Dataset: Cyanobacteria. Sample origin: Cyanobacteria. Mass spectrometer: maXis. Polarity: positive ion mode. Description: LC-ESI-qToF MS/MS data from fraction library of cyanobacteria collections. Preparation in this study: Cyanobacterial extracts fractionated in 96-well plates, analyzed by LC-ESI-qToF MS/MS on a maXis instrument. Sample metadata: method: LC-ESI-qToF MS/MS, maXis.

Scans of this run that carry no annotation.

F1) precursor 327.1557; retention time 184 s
109.0985 24
137.0957 26
161.0975 39
179.1104 18
241.1576 19
247.1243 19
247.1667 25
293.1760 25
325.1481 43
327.1559 999

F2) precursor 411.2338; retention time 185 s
109.0994 84
179.1029 86
223.1282 76
301.1509 90
309.1728 100
331.1213 73
335.1417 91
365.1949 314
409.2152 109
411.2347 999

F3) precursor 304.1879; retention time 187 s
109.0633 113
171.0174 140
172.0888 134
224.1396 183
227.1391 119
229.9268 113
255.0385 104
286.1724 106
302.1414 164
304.1846 999

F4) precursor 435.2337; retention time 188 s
162.0517 156
163.0744 158
193.0870 149
207.0994 158
215.1079 200
233.1153 284
303.1564 188
389.1928 381
433.2195 305
435.2357 999

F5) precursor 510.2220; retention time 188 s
140.0789 121
278.2136 140
348.1058 148
391.1754 108
392.1418 148
418.1743 146
464.1868 250
508.2082 403
508.2552 215
510.2227 999

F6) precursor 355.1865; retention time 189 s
109.0282 72
125.0230 148
201.0900 81
273.1034 78
277.1456 73
300.1302 82
309.1186 88
336.2329 86
339.1920 95
355.1883 999

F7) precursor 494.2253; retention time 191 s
151.0806 48
179.0777 46
239.0522 86
278.2096 95
279.2148 54
299.1689 53
334.6508 43
442.2208 63
492.2148 551
494.2251 999

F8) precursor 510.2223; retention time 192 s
278.2041 113
279.2036 60
390.1463 59
391.1479 61
418.1751 129
464.1749 72
492.2113 68
508.2014 143
508.2462 140
510.2225 999

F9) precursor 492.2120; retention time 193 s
165.0552 129
187.1435 148
218.0584 116
220.0517 157
223.1683 141
278.2049 304
458.2281 309
489.2014 123
490.2524 127
492.2101 999

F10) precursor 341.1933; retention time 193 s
167.0660 82
183.0493 88
222.0996 93
232.9853 80
240.2256 115
263.1252 109
265.1014 101
339.1986 86
339.2942 77
341.1928 999

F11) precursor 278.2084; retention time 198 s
145.1063 69
179.9681 75
184.0820 75
203.1047 352
216.0662 71
216.1436 84
222.0935 96
259.1216 78
261.1469 105
278.2076 999

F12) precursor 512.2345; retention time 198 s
255.0368 173
278.2064 749
279.2097 297
281.0487 145
420.1823 149
436.1510 190
494.2129 152
510.2198 568
510.2678 766
512.2344 999

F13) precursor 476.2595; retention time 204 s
114.0920 76
224.0556 73
311.1635 107
312.1068 75
410.2019 77
443.2168 103
456.2296 143
473.2518 99
474.2362 103
476.2641 999

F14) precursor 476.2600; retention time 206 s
220.0498 57
223.1676 55
339.6795 56
423.2144 69
424.2068 81
442.2088 154
456.2389 64
459.2444 57
474.2428 70
476.2607 999

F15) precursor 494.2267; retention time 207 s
121.0862 19
278.2052 44
280.0406 21
313.1606 20
333.9915 21
457.2793 20
474.2393 26
479.1892 25
492.2124 120
494.2270 999

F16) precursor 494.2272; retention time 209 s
257.2520 12
278.2094 11
466.8686 11
474.2397 33
475.1911 11
478.2013 25
492.1421 13
492.2124 92
492.2495 36
494.2263 999

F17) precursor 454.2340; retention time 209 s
133.0997 149
137.0573 146
189.1608 347
207.1742 212
222.1605 300
224.2000 999
225.2057 144
235.1344 139
256.2248 488
257.2290 198

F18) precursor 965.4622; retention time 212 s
295.0970 42
489.2115 47
492.2595 45
493.2130 41
494.2297 999
495.2320 295
496.2275 230
497.2282 136
498.2333 52
834.3777 42

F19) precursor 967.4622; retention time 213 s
494.2271 999
495.2330 214
496.2273 500
497.2280 125
498.2328 41

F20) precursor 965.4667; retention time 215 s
494.2272 999
495.2301 286
496.2254 325
497.2271 78

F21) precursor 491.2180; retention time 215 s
183.0168 165
200.0475 219
237.0339 247
238.0378 157
278.2083 999
279.2122 116
379.1887 103
456.2324 114
460.1761 105
491.2209 296

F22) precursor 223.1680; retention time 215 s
56.0517 82
107.0914 90
126.8812 102
149.0225 999
165.1599 84
177.0550 415
179.0561 91
184.0927 94
184.9660 82
202.9822 85

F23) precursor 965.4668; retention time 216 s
278.2100 74
476.2646 39
492.2122 70
494.2274 999
495.2302 255
496.2272 342
497.2275 88

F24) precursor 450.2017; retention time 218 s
112.0380 55
150.0544 66
162.0615 47
196.0586 126
224.1994 43
402.2276 101
420.2387 84
421.2402 41
422.2243 41
450.2010 999

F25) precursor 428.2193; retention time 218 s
164.0696 155
183.0223 217
201.0274 150
218.0570 170
219.0634 210
396.1932 999
397.1935 399
398.1927 203
399.1944 143
428.2175 220

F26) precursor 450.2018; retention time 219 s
112.0387 12
150.0531 12
178.0489 18
196.0592 60
224.1996 30
384.2180 15
402.2253 50
420.2377 41
421.2378 17
450.2027 999

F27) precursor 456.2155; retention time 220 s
137.0580 286
164.0703 258
179.1414 870
200.0449 484
202.0441 376
218.0565 641
222.1608 999
312.1004 346
453.2018 891
454.2173 260

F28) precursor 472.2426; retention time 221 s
155.0268 122
164.0711 104
185.0185 111
218.0565 165
278.2098 136
312.0981 999
314.0953 308
424.2244 150
455.2397 117
456.2457 179

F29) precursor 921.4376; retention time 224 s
450.2017 999
451.2051 246
452.1986 277
453.2046 108
492.2098 99
494.2279 352
495.2316 86
496.2231 142
497.2273 48
510.2143 37

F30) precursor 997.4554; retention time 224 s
336.0619 89
460.1846 111
462.1843 77
492.2136 258
493.2148 69
494.2105 95
510.2236 999
511.2244 302
512.2214 249
513.2195 140
